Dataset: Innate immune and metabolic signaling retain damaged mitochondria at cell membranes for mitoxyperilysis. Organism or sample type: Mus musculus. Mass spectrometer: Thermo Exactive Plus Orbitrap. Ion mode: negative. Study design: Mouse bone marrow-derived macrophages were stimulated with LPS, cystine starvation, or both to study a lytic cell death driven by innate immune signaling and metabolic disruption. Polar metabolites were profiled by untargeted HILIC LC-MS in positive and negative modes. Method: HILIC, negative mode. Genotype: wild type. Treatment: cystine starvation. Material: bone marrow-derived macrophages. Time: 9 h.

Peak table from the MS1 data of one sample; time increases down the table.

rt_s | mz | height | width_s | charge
540 | 103.040 | 2.5e5 | 15 | -
540 | 96.960 | 4.0e4 | 17 | -
543 | 164.035 | 4.5e4 | 49 | -
543 | 762.571 | 3.7e4 | 12 | -
545 | 734.537 | 5.7e5 | 15 | 1
545 | 479.148 | 7.1e4 | 22 | 1
550 | 110.899 | 4.7e4 | 59 | -
550 | 313.119 | 3.8e4 | 22 | -
553 | 70.946 | 1.4e5 | 12 | -
553 | 72.943 | 1.2e5 | 15 | -
553 | 108.902 | 8.1e4 | 41 | -
553 | 340.081 | 5.5e4 | 19 | -
555 | 167.837 | 2.1e5 | 118 | -
555 | 321.091 | 1.9e5 | 17 | -
555 | 404.186 | 1.5e5 | 17 | 1
555 | 280.060 | 1.1e5 | 58 | -
555 | 293.054 | 7.3e4 | 71 | -
555 | 400.101 | 5.8e4 | 93 | -
555 | 275.103 | 5.4e4 | 19 | -
555 | 440.163 | 3.8e4 | 17 | -
558 | 309.091 | 6.1e5 | 24 | 1
558 | 396.087 | 4.2e5 | 12 | 1
558 | 486.183 | 4.0e5 | 10 | -
558 | 450.207 | 3.1e5 | 7 | -
558 | 172.991 | 2.9e5 | 32 | -
558 | 74.007 | 2.9e5 | 7 | -
558 | 667.192 | 2.2e5 | 10 | -
558 | 202.028 | 2.0e5 | 37 | -
558 | 575.182 | 1.6e5 | 12 | -
558 | 193.049 | 1.4e5 | 12 | -
558 | 171.060 | 1.3e5 | 15 | -
558 | 62.048 | 8.9e4 | 10 | -
558 | 158.061 | 8.7e4 | 10 | -
558 | 345.068 | 8.3e4 | 24 | -
558 | 165.019 | 8.2e4 | 41 | -
558 | 204.025 | 6.8e4 | 39 | -
558 | 247.119 | 6.4e4 | 7 | -
558 | 117.035 | 6.2e4 | 10 | -
558 | 193.046 | 5.9e4 | 10 | -
558 | 418.069 | 5.8e4 | 10 | -
558 | 271.041 | 5.7e4 | 98 | -
558 | 270.007 | 4.8e4 | 17 | -
558 | 285.207 | 4.2e4 | 34 | -
558 | 155.071 | 4.0e4 | 19 | -
558 | 251.096 | 3.7e4 | 37 | -
558 | 229.108 | 3.6e4 | 120 | -
558 | 243.124 | 3.5e4 | 44 | -
558 | 385.099 | 3.4e4 | 19 | -
558 | 334.133 | 3.4e4 | 22 | -
558 | 297.153 | 3.3e4 | 121 | -
558 | 144.030 | 3.2e4 | 17 | -
558 | 114.020 | 3.1e4 | 34 | -
560 | 391.050 | 8.2e5 | 10 | 1
560 | 141.017 | 8.0e5 | 7 | -
560 | 111.020 | 7.4e5 | 27 | -
560 | 138.056 | 6.7e5 | 49 | -
560 | 201.113 | 5.0e5 | 12 | 1
560 | 861.555 | 3.2e5 | 44 | 1
560 | 187.098 | 2.8e5 | 36 | -
560 | 172.098 | 2.1e5 | 15 | -
560 | 157.051 | 1.9e5 | 12 | -
560 | 114.934 | 1.3e5 | 15 | -
560 | 172.999 | 1.3e5 | 10 | -
560 | 88.004 | 1.2e5 | 12 | -
560 | 883.539 | 1.2e5 | 71 | 1
560 | 118.927 | 1.2e5 | 32 | -
560 | 118.970 | 1.2e5 | 10 | -
560 | 137.024 | 1.1e5 | 32 | -
560 | 433.017 | 1.0e5 | 10 | -
560 | 143.071 | 1.0e5 | 17 | -
560 | 99.045 | 1.0e5 | 17 | -
560 | 155.002 | 8.8e4 | 10 | -
560 | 96.960 | 8.5e4 | 44 | -
560 | 857.523 | 8.4e4 | 56 | 1
560 | 128.035 | 7.8e4 | 78 | -
560 | 449.009 | 7.6e4 | 10 | -
560 | 199.098 | 7.4e4 | 115 | -
560 | 158.939 | 7.0e4 | 39 | -
560 | 174.996 | 6.0e4 | 7 | -
560 | 116.035 | 5.6e4 | 19 | -
560 | 152.996 | 5.5e4 | 41 | -
560 | 175.061 | 5.5e4 | 19 | -
560 | 136.040 | 5.3e4 | 49 | -
560 | 137.036 | 5.3e4 | 17 | -
560 | 216.106 | 5.2e4 | 29 | -
560 | 119.017 | 5.2e4 | 10 | -
560 | 255.087 | 5.0e4 | 12 | -
560 | 115.004 | 4.8e4 | 66 | -
560 | 74.006 | 4.8e4 | 7 | -
560 | 123.012 | 4.7e4 | 22 | -
560 | 138.971 | 4.6e4 | 46 | -
560 | 864.574 | 4.3e4 | 46 | -
560 | 151.040 | 4.0e4 | 15 | -
560 | 229.144 | 3.9e4 | 130 | -
560 | 113.061 | 3.7e4 | 12 | -
560 | 313.238 | 3.7e4 | 61 | -
560 | 173.046 | 3.6e4 | 105 | -
560 | 230.122 | 3.6e4 | 34 | -
560 | 243.160 | 3.5e4 | 24 | -
560 | 124.007 | 3.5e4 | 27 | -
